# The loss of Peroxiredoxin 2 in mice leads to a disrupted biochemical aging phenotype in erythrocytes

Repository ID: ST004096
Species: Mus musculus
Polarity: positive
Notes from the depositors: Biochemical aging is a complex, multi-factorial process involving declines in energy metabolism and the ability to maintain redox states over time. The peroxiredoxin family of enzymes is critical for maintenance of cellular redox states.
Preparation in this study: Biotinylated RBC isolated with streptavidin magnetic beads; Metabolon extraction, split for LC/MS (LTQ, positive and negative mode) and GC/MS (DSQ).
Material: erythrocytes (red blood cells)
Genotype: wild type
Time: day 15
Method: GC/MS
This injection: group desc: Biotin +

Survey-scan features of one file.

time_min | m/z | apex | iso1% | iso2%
3.01 | 261.5 | 7.1e4 | - | -
3.04 | 227.6 | 6.2e4 | - | -
3.04 | 230.1 | 6.4e4 | - | -
3.05 | 197.2 | 1.2e5 | - | -
3.06 | 143.3 | 2.5e5 | - | -
3.06 | 203.8 | 2.1e5 | - | -
3.06 | 202.2 | 1.8e5 | - | -
3.07 | 209.1 | 1.6e5 | - | -
3.07 | 281.1 | 2.3e5 | - | -
3.08 | 159.3 | 9.1e4 | - | -
3.10 | 143.1 | 1.4e5 | - | -
3.10 | 115.7 | 8.8e4 | - | -
3.11 | 166.1 | 2.2e5 | - | -
3.12 | 185.0 | 1.2e5 | - | -
3.12 | 155.0 | 7.0e4 | - | -
3.12 | 128.7 | 2.8e5 | - | -
3.12 | 159.1 | 2.4e5 | - | -
3.12 | 142.5 | 1.1e5 | - | -
3.12 | 158.2 | 1.0e5 | - | -
3.12 | 127.7 | 8.4e4 | - | -
3.13 | 176.2 | 1.3e5 | - | -
3.13 | 241.2 | 7.8e4 | - | -
3.14 | 209.1 | 1.2e5 | - | -
3.14 | 195.2 | 6.4e4 | - | -
3.14 | 68.0 | 9.6e4 | - | -
3.15 | 243.5 | 2.0e5 | - | -
3.15 | 152.1 | 2.0e5 | - | -
3.15 | 241.6 | 1.6e5 | - | -
3.15 | 134.5 | 9.1e4 | - | -
3.16 | 206.5 | 1.4e5 | - | -
3.17 | 184.8 | 9.3e4 | - | -
3.18 | 179.1 | 7.5e4 | - | -
3.18 | 117.1 | 3.0e5 | - | -
3.18 | 115.1 | 2.1e5 | - | -
3.18 | 182.1 | 2.0e5 | - | -
3.18 | 65.2 | 2.0e5 | - | -
3.18 | 139.1 | 1.6e5 | - | -
3.18 | 103.0 | 1.6e5 | - | -
3.18 | 180.3 | 1.5e5 | - | -
3.18 | 95.1 | 1.2e5 | - | -
